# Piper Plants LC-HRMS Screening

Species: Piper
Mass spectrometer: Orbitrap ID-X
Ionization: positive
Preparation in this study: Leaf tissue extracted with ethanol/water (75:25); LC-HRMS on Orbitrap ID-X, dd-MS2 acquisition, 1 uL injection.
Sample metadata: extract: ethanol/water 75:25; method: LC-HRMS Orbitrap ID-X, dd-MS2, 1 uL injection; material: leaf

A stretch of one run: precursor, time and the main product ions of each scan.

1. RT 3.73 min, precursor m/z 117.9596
58.065; 100 | 59.073; 64 | 76.933; 4 | 94.943; 2

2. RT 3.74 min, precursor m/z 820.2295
97.029; 2 | 121.093; 3 | 150.056; 5 | 162.055; 6 | 163.058; 3 | 208.060; 19 | 209.064; 7 | 219.029; 7 | 232.060; 4 | 236.092; 100 | 237.095; 50 | 238.098; 21 | 361.031; 3 | 386.070; 4 | 387.068; 6 | 388.075; 7 | 389.031; 4 | 389.085; 4 | 390.032; 6 | 404.083; 3 | 406.088; 4 | 414.061; 10 | 415.064; 17 | 416.067; 15 | 422.088; 4 | 432.066; 4 | 452.124; 5 | 461.103; 7 | 462.107; 5 | 497.133; 4 | 753.638; 3

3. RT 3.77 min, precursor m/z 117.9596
58.065; 100 | 59.073; 63 | 76.933; 4

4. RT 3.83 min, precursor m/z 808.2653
137.023; 49 | 137.060; 22 | 158.972; 6 | 194.186; 6 | 198.050; 6 | 269.201; 6 | 285.042; 13 | 285.076; 13 | 286.047; 15 | 287.056; 100 | 315.087; 88 | 331.081; 9 | 421.092; 19 | 620.739; 7 | 637.440; 7

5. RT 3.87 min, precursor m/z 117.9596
58.065; 100 | 59.073; 62 | 59.930; 2 | 76.933; 4

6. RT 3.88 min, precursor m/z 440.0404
74.930; 3 | 104.129; 4 | 119.049; 6 | 132.147; 4 | 147.044; 18 | 175.039; 50 | 207.066; 100 | 219.031; 5 | 252.007; 4 | 261.992; 4 | 280.004; 7 | 295.998; 7 | 296.900; 3 | 319.998; 9 | 421.119; 4 | 430.329; 4

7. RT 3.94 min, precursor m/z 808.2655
97.028; 3 | 127.039; 3 | 137.024; 30 | 137.060; 15 | 154.086; 3 | 180.066; 5 | 258.052; 4 | 259.063; 2 | 269.045; 5 | 272.092; 4 | 273.040; 10 | 285.041; 6 | 285.075; 5 | 286.048; 39 | 287.055; 75 | 287.092; 3 | 315.086; 100 | 331.082; 6 | 420.106; 3 | 421.091; 44 | 449.107; 3 | 476.731; 2 | 665.605; 2

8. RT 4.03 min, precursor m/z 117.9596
58.065; 100 | 59.073; 63 | 76.933; 3

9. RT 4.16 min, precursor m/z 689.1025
310.048; 9 | 370.986; 68 | 371.993; 13 | 374.009; 24 | 382.987; 16 | 385.974; 9 | 386.981; 33 | 387.989; 23 | 398.981; 65 | 399.989; 52 | 400.997; 51 | 402.002; 9 | 403.984; 28 | 411.989; 46 | 412.996; 21 | 414.004; 11 | 418.000; 38 | 423.989; 22 | 424.997; 60 | 426.006; 23 | 427.984; 34 | 430.000; 22 | 438.005; 21 | 440.991; 16 | 442.000; 100 | 443.007; 30 | 452.993; 30 | 454.000; 57 | 455.008; 13 | 469.996; 10 | 484.011; 10 | 485.016; 10 | 503.028; 35 | 520.033; 18 | 521.042; 10 | 538.041; 32

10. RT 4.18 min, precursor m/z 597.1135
111.008; 6 | 299.055; 7 | 300.058; 7 | 301.061; 10 | 308.055; 54 | 312.056; 5 | 313.060; 3 | 324.086; 8 | 329.065; 27 | 330.068; 27 | 331.071; 38 | 350.065; 41 | 354.068; 7 | 355.072; 9 | 359.073; 3 | 361.082; 5 | 383.076; 5 | 384.081; 5 | 385.083; 11 | 389.032; 3 | 389.089; 100 | 392.076; 8 | 395.075; 3 | 396.080; 4 | 397.084; 9 | 413.088; 12 | 414.089; 12 | 415.092; 26 | 416.078; 5 | 431.097; 9 | 432.076; 12 | 433.093; 39 | 434.085; 16 | 449.107; 4 | 450.111; 8 | 451.113; 22

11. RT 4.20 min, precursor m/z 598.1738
160.799; 4 | 245.147; 4 | 300.056; 4 | 303.051; 16 | 304.055; 19 | 308.056; 33 | 309.060; 41 | 324.088; 4 | 325.089; 6 | 330.069; 8 | 331.072; 5 | 332.072; 6 | 349.058; 6 | 350.066; 25 | 351.070; 29 | 389.091; 43 | 390.094; 100 | 392.074; 6 | 393.080; 8 | 416.094; 7 | 420.668; 5 | 433.078; 24 | 434.088; 31 | 435.090; 14 | 452.116; 5

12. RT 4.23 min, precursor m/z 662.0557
85.028; 3 | 356.968; 3 | 373.972; 8 | 374.980; 20 | 375.988; 17 | 387.951; 7 | 391.983; 100 | 392.042; 3 | 392.990; 20 | 398.007; 3 | 401.963; 4 | 412.992; 2 | 414.997; 4 | 415.983; 49 | 416.992; 2 | 426.001; 3 | 427.983; 16 | 428.986; 2 | 432.014; 5 | 433.995; 2 | 441.999; 18 | 443.004; 2 | 445.993; 3 | 451.982; 2 | 452.988; 4 | 453.998; 2 | 457.993; 11 | 469.994; 4 | 470.993; 2 | 481.992; 5 | 500.001; 2 | 518.013; 3 | 519.023; 3

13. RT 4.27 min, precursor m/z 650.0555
185.042; 6 | 324.024; 2 | 325.029; 5 | 326.034; 4 | 329.084; 8 | 330.088; 9 | 345.974; 3 | 347.094; 31 | 348.098; 30 | 355.962; 6 | 356.972; 5 | 357.977; 10 | 373.972; 46 | 374.980; 44 | 375.987; 12 | 387.951; 8 | 391.923; 3 | 391.983; 100 | 392.043; 3 | 392.991; 11 | 401.967; 7 | 411.985; 3 | 412.998; 3 | 414.998; 3 | 415.982; 97 | 416.992; 4 | 426.004; 5 | 427.982; 31 | 440.993; 3 | 441.999; 17 | 451.982; 4 | 457.993; 10 | 469.992; 7 | 488.087; 8 | 518.015; 6 | 632.135; 6

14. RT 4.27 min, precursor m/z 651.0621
113.069; 5 | 113.080; 5 | 185.043; 9 | 186.047; 6 | 186.968; 9 | 198.968; 8 | 216.980; 24 | 234.990; 40 | 329.085; 8 | 331.088; 6 | 347.096; 18 | 348.098; 20 | 349.100; 18 | 352.144; 6 | 356.969; 10 | 357.977; 7 | 373.973; 21 | 374.980; 100 | 375.985; 27 | 376.990; 7 | 388.953; 9 | 391.984; 39 | 392.988; 86 | 393.991; 7 | 414.002; 7 | 415.984; 36 | 416.988; 69 | 427.983; 12 | 428.988; 31 | 441.993; 8 | 443.004; 18 | 452.992; 17 | 458.997; 12 | 470.998; 7 | 519.024; 9 | 574.310; 6

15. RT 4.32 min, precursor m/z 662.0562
85.028; 5 | 134.931; 2 | 345.976; 4 | 355.964; 2 | 356.971; 3 | 357.976; 14 | 373.972; 52 | 374.979; 43 | 375.987; 17 | 383.993; 4 | 387.951; 13 | 391.982; 100 | 392.041; 3 | 392.990; 12 | 398.005; 3 | 401.966; 9 | 411.990; 3 | 412.995; 3 | 415.918; 2 | 415.982; 71 | 416.991; 4 | 426.001; 6 | 427.982; 25 | 428.987; 2 | 429.997; 3 | 432.013; 6 | 440.990; 2 | 441.998; 26 | 451.987; 3 | 452.988; 3 | 453.997; 5 | 457.992; 17 | 469.992; 4 | 481.991; 3 | 500.002; 3 | 518.013; 3

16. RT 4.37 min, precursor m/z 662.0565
85.028; 5 | 221.162; 3 | 345.977; 4 | 356.971; 5 | 357.977; 13 | 373.972; 46 | 374.980; 45 | 375.986; 14 | 383.991; 3 | 387.951; 7 | 389.963; 3 | 391.983; 100 | 392.990; 10 | 398.001; 5 | 401.969; 5 | 411.991; 3 | 412.996; 5 | 415.982; 69 | 426.004; 5 | 427.983; 22 | 432.012; 4 | 441.998; 27 | 453.995; 7 | 456.015; 3 | 457.993; 15 | 469.989; 4 | 472.007; 3 | 481.997; 3 | 518.006; 4 | 559.302; 3

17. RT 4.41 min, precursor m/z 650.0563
96.997; 4 | 111.085; 4 | 139.094; 5 | 185.042; 19 | 228.749; 5 | 259.083; 8 | 260.044; 5 | 260.080; 6 | 325.030; 11 | 326.034; 10 | 329.085; 21 | 330.088; 24 | 347.095; 100 | 348.099; 80 | 357.975; 9 | 373.973; 39 | 374.981; 39 | 375.987; 14 | 383.997; 7 | 391.983; 83 | 392.991; 9 | 401.971; 9 | 415.983; 69 | 427.983; 20 | 442.002; 12 | 457.993; 34 | 469.997; 6 | 487.088; 6 | 488.089; 20 | 522.209; 5 | 632.134; 16

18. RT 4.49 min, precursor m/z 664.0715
303.050; 2 | 340.192; 4 | 345.977; 2 | 355.961; 10 | 356.972; 3 | 357.977; 9 | 373.972; 49 | 374.980; 39 | 375.987; 12 | 387.950; 8 | 390.003; 2 | 391.983; 100 | 392.043; 3 | 392.989; 11 | 399.990; 2 | 401.967; 7 | 411.986; 3 | 412.996; 3 | 415.983; 73 | 416.992; 5 | 417.994; 2 | 426.001; 5 | 427.983; 20 | 429.998; 6 | 440.988; 3 | 441.998; 21 | 444.012; 2 | 452.990; 3 | 457.994; 9 | 469.991; 3 | 500.007; 2 | 518.011; 5

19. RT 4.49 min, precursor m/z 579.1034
85.028; 2 | 217.051; 2 | 271.061; 6 | 283.061; 28 | 295.061; 10 | 311.056; 3 | 313.071; 100 | 323.092; 5 | 337.071; 25 | 343.081; 11 | 349.069; 2 | 351.086; 10 | 355.083; 3 | 367.081; 30 | 379.082; 21 | 397.092; 63 | 415.103; 72 | 433.113; 54 | 517.103; 3 | 551.109; 4

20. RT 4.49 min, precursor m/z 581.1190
254.075; 5 | 283.063; 11 | 284.064; 11 | 285.067; 10 | 296.066; 5 | 313.072; 38 | 314.075; 27 | 315.077; 50 | 337.072; 10 | 338.076; 10 | 339.077; 14 | 367.089; 4 | 368.083; 8 | 369.087; 16 | 381.089; 14 | 383.095; 6 | 397.093; 14 | 398.097; 14 | 399.099; 40 | 415.101; 16 | 416.104; 21 | 417.110; 49 | 427.092; 9 | 428.102; 22 | 434.119; 11 | 435.120; 36 | 456.096; 15 | 469.104; 19 | 497.100; 38 | 535.122; 7 | 581.121; 100

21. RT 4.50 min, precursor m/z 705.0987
83.951; 3 | 357.983; 6 | 373.979; 41 | 374.986; 36 | 375.993; 7 | 387.956; 10 | 391.990; 100 | 392.997; 12 | 401.971; 7 | 415.991; 92 | 426.009; 5 | 427.990; 20 | 428.996; 4 | 430.006; 9 | 441.000; 4 | 442.006; 31 | 444.022; 4 | 451.992; 4 | 458.001; 11 | 459.006; 4 | 500.014; 4 | 518.022; 7

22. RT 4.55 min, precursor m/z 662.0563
85.028; 3 | 345.978; 5 | 355.966; 5 | 356.970; 4 | 357.977; 13 | 372.961; 3 | 373.919; 3 | 373.972; 45 | 374.980; 40 | 375.988; 15 | 387.952; 9 | 389.965; 3 | 391.983; 100 | 392.990; 12 | 401.968; 8 | 411.988; 3 | 412.994; 3 | 415.982; 70 | 416.047; 3 | 416.989; 3 | 426.002; 5 | 427.983; 23 | 428.989; 3 | 429.999; 3 | 432.013; 5 | 440.988; 3 | 441.998; 31 | 443.007; 3 | 445.993; 3 | 451.981; 3 | 452.988; 4 | 453.996; 6 | 457.993; 18 | 469.994; 3 | 481.991; 3 | 499.998; 3

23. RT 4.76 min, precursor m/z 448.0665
85.028; 5 | 137.023; 6 | 138.026; 3 | 287.055; 100 | 299.019; 3 | 300.023; 5 | 312.051; 4 | 313.054; 10 | 329.065; 3 | 359.074; 16 | 387.069; 20 | 388.078; 7 | 403.065; 5 | 404.073; 9 | 421.075; 6

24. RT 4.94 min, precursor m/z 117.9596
58.065; 100 | 59.073; 65 | 76.933; 3

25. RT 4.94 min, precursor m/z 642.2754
137.060; 16 | 147.044; 5 | 175.039; 20 | 179.071; 2 | 207.042; 3 | 207.065; 100 | 207.088; 3 | 207.099; 2 | 211.097; 16 | 317.067; 2 | 318.068; 3 | 351.107; 6

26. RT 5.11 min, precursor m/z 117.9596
58.065; 100 | 59.073; 63 | 76.933; 3

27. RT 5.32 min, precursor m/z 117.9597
58.065; 100 | 59.073; 62 | 76.933; 3

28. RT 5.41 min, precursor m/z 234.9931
55.934; 80 | 57.070; 7 | 68.997; 12 | 105.033; 100 | 137.023; 92 | 139.868; 4 | 177.082; 4 | 179.034; 38 | 181.966; 9 | 199.978; 4 | 207.029; 10

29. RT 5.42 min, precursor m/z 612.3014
107.049; 5 | 119.050; 14 | 135.081; 6 | 137.061; 13 | 147.045; 47 | 151.077; 7 | 154.063; 10 | 160.096; 4 | 163.077; 49 | 167.071; 13 | 170.059; 71 | 179.072; 100 | 181.087; 8 | 187.076; 7 | 195.103; 97 | 201.093; 8 | 211.098; 91 | 219.103; 7 | 256.927; 5 | 287.059; 7 | 288.059; 8 | 571.730; 5 | 579.946; 5

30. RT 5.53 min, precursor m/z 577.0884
78.926; 5 | 251.112; 5 | 321.146; 6 | 468.063; 8 | 521.695; 6 | 531.086; 47 | 549.094; 8 | 559.082; 100 | 577.094; 37

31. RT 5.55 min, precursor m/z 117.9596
58.065; 100 | 59.073; 63 | 76.933; 3

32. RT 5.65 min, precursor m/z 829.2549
145.029; 8 | 177.055; 97 | 219.066; 32 | 251.092; 32 | 251.120; 2 | 271.060; 3 | 295.061; 4 | 313.071; 100 | 337.071; 3 | 379.081; 2 | 415.105; 2

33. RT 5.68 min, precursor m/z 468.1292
98.926; 4 | 134.052; 5 | 137.060; 100 | 144.957; 5 | 164.071; 15 | 287.056; 77 | 315.052; 7 | 317.067; 14

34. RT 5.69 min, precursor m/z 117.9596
58.065; 100 | 59.073; 64 | 76.933; 3

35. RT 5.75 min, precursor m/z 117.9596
58.065; 100 | 59.073; 63 | 76.933; 3

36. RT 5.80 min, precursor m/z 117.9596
58.065; 100 | 59.073; 64 | 76.933; 3

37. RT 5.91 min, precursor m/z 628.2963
79.060; 5 | 84.891; 5 | 85.029; 5 | 119.049; 14 | 147.044; 42 | 151.077; 7 | 163.075; 10 | 167.070; 7 | 170.058; 67 | 179.071; 91 | 195.102; 32 | 195.121; 7 | 201.090; 7 | 205.123; 16 | 211.097; 100 | 233.118; 11 | 312.141; 5 | 314.120; 6

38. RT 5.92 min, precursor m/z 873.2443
191.070; 3 | 205.050; 54 | 206.058; 7 | 207.065; 11 | 249.076; 62 | 263.055; 17 | 271.060; 5 | 283.061; 3 | 295.081; 8 | 313.071; 100 | 313.112; 4 | 333.071; 2 | 337.072; 3 | 379.081; 4

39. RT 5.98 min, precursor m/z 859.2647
93.901; 3 | 113.850; 4 | 155.138; 5 | 175.040; 16 | 207.066; 100 | 249.077; 22 | 313.072; 91 | 705.283; 6

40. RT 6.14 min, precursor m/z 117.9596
58.065; 100 | 59.073; 61 | 76.933; 3
